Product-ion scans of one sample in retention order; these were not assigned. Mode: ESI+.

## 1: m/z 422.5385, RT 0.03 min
above 50% of base peak: [131.000 / 149.011 / 376.516]
15-50%: [167.023 / 297.491]

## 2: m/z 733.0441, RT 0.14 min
above 50% of base peak: [622.028]
15-50%: [131.002 / 149.012 / 167.022 / 377.016 / 644.012]
below 15%: [115.039 / 602.015 / 623.032]

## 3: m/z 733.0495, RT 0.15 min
above 50% of base peak: [622.029 / 644.007]
15-50%: [131.002 / 149.011 / 167.023 / 377.013]
below 15%: [602.020 / 623.026]

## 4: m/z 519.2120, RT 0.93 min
above 50% of base peak: [188.070]
15-50%: [146.061 / 189.074 / 205.096]
below 15%: [145.033 / 159.071 / 206.102 / 291.099 / 313.082 / 314.084 / 347.052]

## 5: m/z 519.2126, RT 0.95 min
above 50% of base peak: [188.070]
15-50%: [205.097]
below 15%: [144.081 / 145.032 / 146.060 / 159.090 / 162.057 / 184.041 / 189.074 / 206.102 / 313.082]

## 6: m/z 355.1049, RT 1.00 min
above 50% of base peak: [163.038]
15-50%: [135.046 / 178.072 / 222.097]
below 15%: [145.030 / 164.038 / 195.083 / 232.080 / 235.114]

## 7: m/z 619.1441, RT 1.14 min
above 50% of base peak: [540.006]
15-50%: [393.971 / 415.971 / 455.987 / 475.995 / 477.990 / 558.015]
below 15%: [289.940 / 331.954 / 347.058 / 351.961 / 353.956 / 413.978 / 541.012]

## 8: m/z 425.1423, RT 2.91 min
above 50% of base peak: [425.143]
below 15%: [84.045 / 120.082 / 129.101 / 149.008 / 167.022 / 180.988 / 293.098]

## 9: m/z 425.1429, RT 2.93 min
above 50% of base peak: [425.142]
below 15%: [86.099 / 91.054 / 116.070 / 120.082 / 129.101 / 131.001 / 136.074 / 159.078 / 162.981 / 167.029 / 191.023 / 293.104]

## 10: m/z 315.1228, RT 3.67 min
above 50% of base peak: [149.059]
15-50%: [105.035 / 120.081]
below 15%: [106.038 / 149.014 / 150.065]

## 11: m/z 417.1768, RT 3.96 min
above 50% of base peak: [151.112]
15-50%: [169.122]
below 15%: [93.069 / 109.072 / 120.078 / 123.119 / 129.099 / 152.114 / 159.079 / 188.075]

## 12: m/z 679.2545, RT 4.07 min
above 50% of base peak: [337.105 / 365.136]
15-50%: [366.142]
below 15%: [144.081 / 147.042 / 317.067 / 338.107 / 339.106 / 409.046 / 622.037]

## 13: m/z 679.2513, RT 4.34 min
above 50% of base peak: [365.137]
15-50%: [337.104 / 366.140]
below 15%: [333.063 / 338.110 / 367.145 / 622.057]

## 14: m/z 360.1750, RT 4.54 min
above 50% of base peak: [105.034 / 163.076]
15-50%: [270.156]
below 15%: [87.079 / 106.038 / 112.086 / 155.084 / 164.077 / 183.124 / 211.104 / 213.160 / 253.135 / 319.131]

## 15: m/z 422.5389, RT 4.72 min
above 50% of base peak: [131.001 / 149.012]
15-50%: [276.987 / 297.489 / 376.521]

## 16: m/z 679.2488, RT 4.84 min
above 50% of base peak: [337.105 / 365.135]
15-50%: [366.139]
below 15%: [338.108 / 367.143 / 622.024]

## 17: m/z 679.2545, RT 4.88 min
above 50% of base peak: [337.106 / 365.136]
15-50%: [338.110 / 366.139]
below 15%: [366.087 / 367.142 / 622.025]

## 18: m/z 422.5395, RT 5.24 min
above 50% of base peak: [131.002 / 149.012]
15-50%: [98.975 / 112.993 / 136.076 / 167.023 / 180.984]

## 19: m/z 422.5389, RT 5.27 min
above 50% of base peak: [131.002 / 149.012]
15-50%: [98.975 / 167.023 / 237.058]

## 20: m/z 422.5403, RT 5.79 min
above 50% of base peak: [131.002 / 149.013]
15-50%: [98.979 / 162.981 / 167.022 / 180.992]

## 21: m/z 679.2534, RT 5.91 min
above 50% of base peak: [365.137]
15-50%: [337.104 / 366.139]
below 15%: [338.110 / 365.046 / 367.132 / 622.038]

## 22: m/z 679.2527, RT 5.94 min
above 50% of base peak: [365.136]
15-50%: [337.106 / 366.139]
below 15%: [243.101 / 338.111 / 339.112 / 365.076 / 367.137 / 622.034]

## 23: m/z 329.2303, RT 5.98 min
above 50% of base peak: [149.060]
15-50%: [105.034]
below 15%: [150.061 / 329.231]

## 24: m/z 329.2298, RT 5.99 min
above 50% of base peak: [149.059]
15-50%: [105.034]
below 15%: [150.069 / 329.232]

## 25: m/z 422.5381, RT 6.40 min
above 50% of base peak: [131.002 / 149.011 / 167.024]
15-50%: [98.978 / 413.986]

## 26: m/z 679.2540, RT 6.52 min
above 50% of base peak: [337.106 / 365.137]
15-50%: [366.140]
below 15%: [338.107 / 367.147]

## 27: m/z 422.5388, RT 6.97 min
above 50% of base peak: [131.002 / 149.012 / 167.025]
15-50%: [180.991]

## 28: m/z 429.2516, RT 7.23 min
above 50% of base peak: [337.205 / 355.217]
15-50%: [319.195 / 338.206]
below 15%: [320.194 / 337.150 / 339.204 / 356.217]

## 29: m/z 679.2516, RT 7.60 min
above 50% of base peak: [365.137]
15-50%: [337.104 / 366.141]
below 15%: [133.087 / 243.096 / 291.231 / 338.106 / 367.148 / 622.010]

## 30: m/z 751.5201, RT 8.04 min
above 50% of base peak: [751.517]
below 15%: [751.395]

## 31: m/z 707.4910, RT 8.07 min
above 50% of base peak: [707.493]
15-50%: [365.135]
below 15%: [177.110 / 366.140 / 644.013]

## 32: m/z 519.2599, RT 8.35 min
above 50% of base peak: [519.263]
15-50%: [363.173]
below 15%: [251.047 / 307.107 / 337.102 / 364.174 / 419.246]

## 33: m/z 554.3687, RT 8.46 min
above 50% of base peak: [554.373]
below 15%: [337.109 / 340.320]

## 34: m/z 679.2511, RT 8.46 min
above 50% of base peak: [365.136]
15-50%: [337.104 / 366.139 / 677.481]
below 15%: [338.108 / 339.112 / 353.270 / 367.140]

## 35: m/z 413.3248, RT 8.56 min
above 50% of base peak: [413.325]
below 15%: [410.472 / 411.475]

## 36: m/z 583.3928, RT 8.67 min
above 50% of base peak: [583.390]
below 15%: [337.110 / 389.248 / 558.014]

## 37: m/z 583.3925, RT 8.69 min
above 50% of base peak: [583.393]
below 15%: [178.349 / 558.014]

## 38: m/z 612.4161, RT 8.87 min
above 50% of base peak: [612.413]
below 15%: [337.098]

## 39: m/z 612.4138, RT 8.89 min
above 50% of base peak: [612.412]
below 15%: [337.107 / 389.257]

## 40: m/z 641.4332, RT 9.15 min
above 50% of base peak: [641.433]
below 15%: [337.100]

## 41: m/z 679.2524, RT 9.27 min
above 50% of base peak: [337.104 / 365.136]
15-50%: [366.140]
below 15%: [338.108 / 339.109 / 367.143]

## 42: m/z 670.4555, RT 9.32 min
above 50% of base peak: [670.456]
below 15%: [337.107 / 365.138 / 389.248 / 505.334]

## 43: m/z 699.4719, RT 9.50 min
above 50% of base peak: [699.475]
15-50%: [337.106]
below 15%: [338.101]

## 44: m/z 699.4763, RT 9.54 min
above 50% of base peak: [699.479]
below 15%: [337.101 / 338.107 / 505.336]

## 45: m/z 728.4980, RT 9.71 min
above 50% of base peak: [728.498]
below 15%: [337.104]

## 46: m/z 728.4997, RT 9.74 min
above 50% of base peak: [337.105 / 728.500]
below 15%: [338.107 / 389.250 / 621.416]

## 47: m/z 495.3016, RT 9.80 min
above 50% of base peak: [495.300]
below 15%: [362.195]

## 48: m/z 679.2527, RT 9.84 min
above 50% of base peak: [337.106 / 365.135]
15-50%: [366.139]
below 15%: [338.111 / 339.111 / 367.141 / 677.409]

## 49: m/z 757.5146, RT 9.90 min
above 50% of base peak: [757.517]
below 15%: [337.106 / 338.108]

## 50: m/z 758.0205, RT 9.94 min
above 50% of base peak: [758.019]
below 15%: [117.090 / 186.123 / 337.105 / 389.256 / 756.500]

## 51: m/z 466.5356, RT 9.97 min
above 50% of base peak: [466.535]
below 15%: [337.104]

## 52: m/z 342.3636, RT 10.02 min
above 50% of base peak: [340.358]
below 15%: [88.077 / 105.033 / 163.074 / 340.302 / 342.361]

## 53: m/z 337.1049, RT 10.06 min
above 50% of base peak: [337.105]
below 15%: [337.042]

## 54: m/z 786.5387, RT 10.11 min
above 50% of base peak: [786.540]
below 15%: [184.076 / 337.106 / 338.117 / 365.134 / 447.286 / 505.343 / 563.373]

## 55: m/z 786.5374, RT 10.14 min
above 50% of base peak: [786.538]
below 15%: [184.076 / 337.107 / 365.137 / 389.248]

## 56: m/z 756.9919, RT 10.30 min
above 50% of base peak: [756.993]
15-50%: [337.106]
below 15%: [338.103 / 359.205 / 417.244 / 475.286 / 533.329 / 591.368 / 733.489 / 755.467]

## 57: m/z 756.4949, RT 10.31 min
above 50% of base peak: [756.495]
15-50%: [337.104]
below 15%: [87.046 / 733.985]

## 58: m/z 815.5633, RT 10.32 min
above 50% of base peak: [337.104 / 815.558]
below 15%: [157.102 / 186.125 / 338.111 / 389.255 / 447.299 / 505.343 / 621.423 / 679.462]

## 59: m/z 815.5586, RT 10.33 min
above 50% of base peak: [815.560]
15-50%: [337.105]
below 15%: [175.131 / 233.178 / 338.109 / 389.249 / 447.293 / 737.505]

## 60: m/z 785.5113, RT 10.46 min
above 50% of base peak: [785.511]
below 15%: [184.073 / 337.103 / 338.108 / 707.453 / 762.514 / 763.016]

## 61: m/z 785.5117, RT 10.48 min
above 50% of base peak: [785.509]
below 15%: [203.127 / 337.103 / 338.109 / 417.247 / 763.028]

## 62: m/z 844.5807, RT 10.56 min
above 50% of base peak: [844.578]
15-50%: [337.103]
below 15%: [338.106 / 339.117 / 389.252 / 505.332 / 737.492]

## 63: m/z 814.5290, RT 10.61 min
above 50% of base peak: [814.537]
below 15%: [337.105 / 338.107 / 475.294 / 791.545]

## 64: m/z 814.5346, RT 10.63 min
above 50% of base peak: [814.532]
15-50%: [337.101]
below 15%: [338.112 / 365.133 / 417.248 / 475.286 / 533.337 / 765.495]

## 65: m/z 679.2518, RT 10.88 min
above 50% of base peak: [337.103 / 365.136]
15-50%: [366.142]
below 15%: [338.109 / 367.141]

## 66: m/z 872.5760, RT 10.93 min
above 50% of base peak: [872.573]
below 15%: [200.119 / 229.144 / 337.107 / 365.136 / 366.143 / 475.292 / 533.325 / 591.373 / 649.409 / 707.473 / 765.489 / 823.537 / 824.535]

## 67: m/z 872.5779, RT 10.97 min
above 50% of base peak: [872.574]
below 15%: [200.118 / 337.105 / 338.108 / 365.137 / 475.295 / 533.333 / 591.374 / 707.453]

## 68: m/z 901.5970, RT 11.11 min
above 50% of base peak: [901.597]
below 15%: [99.080 / 200.120 / 337.102 / 475.281 / 533.330 / 591.365 / 592.382 / 707.462 / 765.506 / 878.597 / 881.586 / 899.115]

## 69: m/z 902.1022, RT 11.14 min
above 50% of base peak: [902.098]
below 15%: [200.122 / 337.103 / 417.248 / 533.327 / 591.366 / 649.422 / 707.454 / 881.586 / 899.630 / 900.117]

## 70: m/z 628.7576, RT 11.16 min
above 50% of base peak: [628.757]
below 15%: [337.106 / 338.109]

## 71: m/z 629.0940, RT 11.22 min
above 50% of base peak: [629.092]
below 15%: [337.107 / 563.376 / 621.415]

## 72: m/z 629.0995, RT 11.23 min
above 50% of base peak: [629.092]
below 15%: [135.004 / 190.902 / 337.108 / 621.416]

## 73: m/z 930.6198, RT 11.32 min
above 50% of base peak: [930.619]
below 15%: [337.104 / 533.321 / 591.368 / 708.460 / 881.561 / 928.634]

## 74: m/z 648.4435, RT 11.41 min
above 50% of base peak: [337.105]
15-50%: [648.440]
below 15%: [338.108]

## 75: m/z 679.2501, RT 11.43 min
above 50% of base peak: [337.104 / 365.137]
15-50%: [366.140]
below 15%: [338.109 / 367.140 / 677.416]

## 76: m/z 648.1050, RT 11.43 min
above 50% of base peak: [337.105]
15-50%: [648.107]
below 15%: [338.110]

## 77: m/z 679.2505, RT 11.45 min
above 50% of base peak: [337.105 / 365.136]
15-50%: [366.141]
below 15%: [337.053 / 338.112 / 367.144 / 677.418 / 677.476]

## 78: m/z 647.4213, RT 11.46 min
above 50% of base peak: [337.106]
15-50%: [647.425]
below 15%: [338.109]

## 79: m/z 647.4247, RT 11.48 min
above 50% of base peak: [337.105]
15-50%: [647.422]
below 15%: [338.107]

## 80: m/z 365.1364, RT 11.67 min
above 50% of base peak: [365.136]
below 15%: [243.097]

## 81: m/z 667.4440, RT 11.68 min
above 50% of base peak: [667.448]
below 15%: [337.102 / 351.225 / 365.137 / 423.261 / 475.286 / 481.302 / 591.365 / 651.431 / 651.770 / 652.104 / 652.444]

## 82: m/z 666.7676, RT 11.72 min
above 50% of base peak: [666.770]
below 15%: [132.988 / 135.002 / 337.103 / 365.135 / 452.277 / 533.330 / 651.434 / 651.761 / 652.099]

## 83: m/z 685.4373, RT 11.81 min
above 50% of base peak: [685.436]

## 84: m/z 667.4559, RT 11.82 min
above 50% of base peak: [667.450]
15-50%: [495.261 / 496.271 / 552.327 / 608.396]
below 15%: [337.102 / 365.135 / 439.206 / 440.205 / 497.275 / 551.329 / 553.329 / 607.398 / 664.460]

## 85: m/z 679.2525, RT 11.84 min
above 50% of base peak: [337.104 / 365.136]
15-50%: [366.141 / 495.267 / 551.327 / 607.392 / 663.456]
below 15%: [338.108 / 439.209 / 496.272 / 552.329 / 608.394 / 664.458 / 677.405]

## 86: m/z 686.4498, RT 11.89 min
above 50% of base peak: [686.450]
below 15%: [87.047 / 129.988 / 135.002 / 337.103 / 338.106 / 365.136 / 365.228 / 670.790 / 671.785 / 683.454]

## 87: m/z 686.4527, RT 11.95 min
above 50% of base peak: [686.448]
below 15%: [337.108 / 394.246 / 417.251 / 539.339 / 597.387 / 670.787 / 671.113 / 683.429 / 684.443]

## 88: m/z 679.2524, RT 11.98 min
above 50% of base peak: [337.106 / 365.136]
15-50%: [366.139]
below 15%: [338.108 / 677.411]

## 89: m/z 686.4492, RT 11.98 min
above 50% of base peak: [686.450]
below 15%: [135.003 / 337.108 / 423.263 / 559.529 / 670.781]

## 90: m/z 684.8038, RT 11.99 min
above 50% of base peak: [135.003 / 338.110 / 365.134 / 366.138 / 367.145 / 559.518 / 671.111]
15-50%: [337.105 / 417.254]

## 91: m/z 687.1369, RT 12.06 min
above 50% of base peak: [687.136]
15-50%: [685.429]
below 15%: [135.002 / 337.105 / 389.258 / 525.356 / 679.463]

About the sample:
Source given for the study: food fermentation metagenome
Mass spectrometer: maXis
Preparation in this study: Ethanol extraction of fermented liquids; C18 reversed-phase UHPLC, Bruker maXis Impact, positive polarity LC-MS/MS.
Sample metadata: setting: beverage; food ontology: watermelon; extract: ethanol; method: C18 RP-UHPLC, positive mode, maXis Impact; material: Vinegar
Dataset: GFOP - Food - Plate3 fermentedLQ
